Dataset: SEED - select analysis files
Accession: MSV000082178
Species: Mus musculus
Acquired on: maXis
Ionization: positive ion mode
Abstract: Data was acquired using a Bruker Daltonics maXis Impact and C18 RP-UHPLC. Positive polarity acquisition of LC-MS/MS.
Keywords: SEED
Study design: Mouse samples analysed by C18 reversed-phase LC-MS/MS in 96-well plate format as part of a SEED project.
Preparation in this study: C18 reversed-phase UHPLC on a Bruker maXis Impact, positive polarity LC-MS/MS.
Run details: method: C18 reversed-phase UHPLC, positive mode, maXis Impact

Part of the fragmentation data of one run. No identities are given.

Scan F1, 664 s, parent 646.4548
strong (>30%): 87.0463 158.9651 226.9505 380.2480 389.2510 409.2702 447.2888 505.3307 563.3774 621.4117

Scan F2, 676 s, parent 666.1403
strong (>30%): 158.9646 226.9511
medium (5-30%): 87.0454 90.9770 117.0919 203.1274 447.2915 505.3309 525.3525 563.3795

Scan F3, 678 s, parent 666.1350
strong (>30%): 158.9627 226.9502
medium (5-30%): 90.9771 117.0915 203.1292 313.2007 389.2461 447.2957 467.3202 663.4450

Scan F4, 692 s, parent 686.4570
strong (>30%): 686.4548
medium (5-30%): 87.0449 107.9668 158.9656 203.1257 216.9245 226.9526 409.2738 505.3276 667.4680

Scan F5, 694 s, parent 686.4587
strong (>30%): 686.4542
medium (5-30%): 87.0449 158.9617 203.1287 216.9217 226.9487 447.2935 525.3471 621.4182 671.1169

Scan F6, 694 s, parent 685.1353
strong (>30%): 158.9644 226.9513
medium (5-30%): 87.0460 90.9767 243.9391 380.2443 438.2822 467.8145 621.4156 671.1207

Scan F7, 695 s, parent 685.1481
strong (>30%): 87.0457 117.0900 158.9646 216.9197 226.9500 409.2752 438.2878 447.2865 505.3378 679.4567

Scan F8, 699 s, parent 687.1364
strong (>30%): 687.1379
medium (5-30%): 226.9509 467.3116 505.3342 621.4179 679.4553
weak (<5%): 87.0452 175.1336 389.2530 447.2933

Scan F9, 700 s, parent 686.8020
strong (>30%): 686.8005
medium (5-30%): 158.9649 226.9525 389.2474 438.7906 447.2886 467.3120 496.3334 679.4537
weak (<5%): 563.3787

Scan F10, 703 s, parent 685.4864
strong (>30%): 117.0903 226.9532 313.2019 389.2560 438.2888 447.2957 554.3799 563.3746 621.4150 679.4590

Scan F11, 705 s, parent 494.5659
strong (>30%): 494.5671
medium (5-30%): 90.9780 158.9638 162.9980 226.9525

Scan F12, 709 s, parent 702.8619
strong (>30%): 158.9640 226.9505
medium (5-30%): 87.0460 90.9773 203.1271 227.9532 294.9371 362.9239 699.4670
weak (<5%): 230.9892

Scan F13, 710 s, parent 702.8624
strong (>30%): 226.9509
medium (5-30%): 87.0469 90.9770 158.9630 162.9987 294.9385 362.9244
weak (<5%): 230.9872 430.9153 447.2938

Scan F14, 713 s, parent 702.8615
strong (>30%): 158.9655 226.9505
medium (5-30%): 87.0463 90.9784 227.9584 294.9395 298.9748 362.9253 699.4467
weak (<5%): 669.4300

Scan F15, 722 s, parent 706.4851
strong (>30%): 226.9518 706.4871
medium (5-30%): 90.9774 117.0893 158.9651 186.1258 351.2250 438.2945 438.7913 704.4637

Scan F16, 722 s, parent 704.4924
strong (>30%): 226.9511
medium (5-30%): 90.9770 158.9645 362.9258 438.2937 447.2907 496.3353 505.3376 525.3512 679.4592

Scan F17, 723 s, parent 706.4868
strong (>30%): 706.4859
medium (5-30%): 90.9773 226.9508 409.2722 438.2880 704.9811
weak (<5%): 158.9658 389.2523 496.3268 704.4653
